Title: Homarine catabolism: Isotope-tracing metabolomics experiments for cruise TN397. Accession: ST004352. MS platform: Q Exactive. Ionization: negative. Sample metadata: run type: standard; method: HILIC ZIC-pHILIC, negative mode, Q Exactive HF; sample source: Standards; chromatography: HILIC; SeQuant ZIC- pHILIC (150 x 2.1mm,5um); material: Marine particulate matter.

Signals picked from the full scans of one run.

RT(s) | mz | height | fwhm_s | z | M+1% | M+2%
782 | 268.104 | 7.6e4 | 13 | - | - | -
782 | 117.003 | 5.4e4 | 14 | - | - | -
784 | 211.912 | 4.2e4 | 14 | - | - | -
785 | 221.060 | 3.0e5 | 15 | 1 | 13 | -
785 | 212.236 | 4.3e4 | 9 | - | - | -
785 | 126.030 | 3.8e4 | 9 | - | - | -
786 | 61.017 | 2.9e5 | 9 | - | - | -
786 | 78.918 | 4.5e4 | 20 | - | - | -
787 | 203.093 | 4.3e4 | 9 | - | - | -
788 | 61.004 | 6.8e4 | 6 | - | - | -
789 | 96.969 | 4.2e5 | 38 | - | - | -
789 | 122.035 | 2.7e5 | 17 | - | - | -
791 | 95.979 | 2.5e5 | 48 | - | - | -
792 | 61.036 | 9.9e4 | 24 | - | - | -
793 | 61.002 | 1.9e5 | 5 | - | - | -
794 | 122.024 | 3.4e5 | 16 | - | - | -
796 | 221.972 | 2.8e5 | 15 | - | - | -
796 | 147.030 | 7.8e4 | 17 | - | - | -
796 | 82.503 | 5.4e4 | 9 | - | - | -
796 | 154.061 | 3.8e4 | 5 | - | - | -
797 | 131.043 | 4.3e4 | 6 | - | - | -
797 | 205.994 | 4.0e4 | 14 | - | - | -
798 | 166.014 | 7.3e4 | 16 | - | - | -
799 | 122.975 | 1.0e5 | 26 | - | - | -
799 | 91.039 | 5.3e4 | 29 | - | - | -
799 | 135.970 | 4.5e4 | 14 | - | - | -
800 | 95.024 | 3.3e5 | 17 | - | - | -
800 | 137.054 | 4.9e4 | 16 | - | - | -
800 | 226.883 | 4.1e4 | 40 | - | - | -
802 | 142.040 | 7.2e4 | 29 | - | - | -
802 | 205.073 | 6.9e4 | 18 | - | - | -
802 | 112.014 | 6.6e4 | 15 | - | - | -
802 | 162.030 | 5.9e4 | 17 | - | - | -
802 | 92.013 | 5.4e4 | 15 | - | - | -
802 | 108.044 | 4.9e4 | 12 | - | - | -
802 | 172.051 | 4.9e4 | 18 | - | - | -
804 | 126.030 | 4.9e4 | 15 | - | - | -
804 | 199.062 | 4.8e4 | 7 | - | - | -
804 | 84.044 | 4.6e4 | 8 | - | - | -
804 | 156.942 | 4.4e4 | 21 | - | - | -
804 | 125.071 | 4.0e4 | 12 | - | - | -
805 | 61.017 | 4.1e5 | 8 | - | - | -
805 | 211.912 | 4.6e4 | 5 | - | - | -
805 | 154.061 | 4.4e4 | 11 | - | - | -
806 | 229.012 | 3.4e5 | 14 | - | - | -
806 | 94.004 | 1.0e5 | 9 | - | - | -
806 | 117.928 | 3.7e4 | 10 | - | - | -
807 | 76.003 | 1.9e5 | 17 | - | - | -
807 | 184.062 | 1.3e5 | 10 | - | - | -
807 | 225.089 | 1.1e5 | 12 | - | - | -
807 | 107.037 | 9.4e4 | 10 | - | - | -
807 | 119.035 | 8.6e4 | 9 | - | - | -
807 | 156.056 | 8.5e4 | 18 | - | - | -
807 | 204.089 | 8.3e4 | 11 | - | - | -
807 | 151.050 | 7.2e4 | 19 | - | - | -
807 | 169.051 | 7.1e4 | 23 | - | - | -
807 | 115.014 | 6.8e4 | 31 | - | - | -
807 | 193.073 | 6.6e4 | 19 | - | - | -
807 | 176.057 | 5.9e4 | 17 | - | - | -
807 | 85.040 | 5.6e4 | 18 | - | - | -
807 | 243.100 | 5.4e4 | 15 | - | - | -
807 | 185.046 | 5.3e4 | 6 | - | - | -
807 | 158.035 | 5.2e4 | 9 | - | - | -
807 | 143.036 | 5.2e4 | 17 | - | - | -
807 | 239.106 | 5.0e4 | 8 | - | - | -
807 | 177.041 | 5.0e4 | 11 | - | - | -
807 | 132.039 | 4.7e4 | 10 | - | - | -
807 | 93.020 | 4.7e4 | 7 | - | - | -
807 | 80.024 | 4.0e4 | 10 | - | - | -
807 | 123.038 | 3.8e4 | 7 | - | - | -
808 | 93.045 | 5.7e4 | 16 | - | - | -
808 | 157.011 | 5.3e4 | 48 | - | - | -
808 | 103.003 | 4.6e4 | 17 | - | - | -
808 | 103.998 | 4.5e4 | 7 | - | - | -
808 | 93.000 | 4.3e4 | 13 | - | - | -
808 | 99.008 | 3.8e4 | 6 | - | - | -
809 | 132.019 | 5.7e4 | 17 | - | - | -
809 | 116.034 | 5.3e4 | 18 | - | - | -
809 | 118.004 | 4.6e4 | 7 | - | - | -
810 | 135.944 | 3.7e5 | 88 | - | - | -
811 | 133.013 | 5.4e4 | 24 | - | - | -
813 | 176.082 | 5.2e4 | 27 | - | - | -
813 | 211.074 | 4.4e4 | 9 | - | - | -
814 | 137.940 | 1.5e5 | 78 | - | - | -
814 | 208.950 | 5.6e4 | 18 | - | - | -
816 | 134.046 | 4.5e4 | 7 | - | - | -
817 | 61.998 | 1.3e5 | 169 | - | - | -
817 | 135.970 | 4.6e4 | 7 | - | - | -
818 | 61.036 | 1.2e5 | 25 | - | - | -
818 | 466.003 | 7.4e4 | 18 | - | - | -
818 | 94.963 | 5.0e4 | 9 | - | - | -
818 | 156.942 | 4.5e4 | 10 | - | - | -
818 | 152.970 | 3.9e4 | 7 | - | - | -
819 | 134.981 | 1.4e5 | 36 | - | - | -
819 | 154.947 | 4.6e4 | 10 | - | - | -
821 | 61.002 | 2.1e5 | 8 | - | - | -
821 | 61.027 | 8.4e4 | 17 | - | - | -
821 | 426.023 | 7.9e4 | 14 | - | - | -
821 | 211.073 | 6.6e4 | 11 | - | - | -
821 | 78.918 | 4.8e4 | 75 | - | - | -
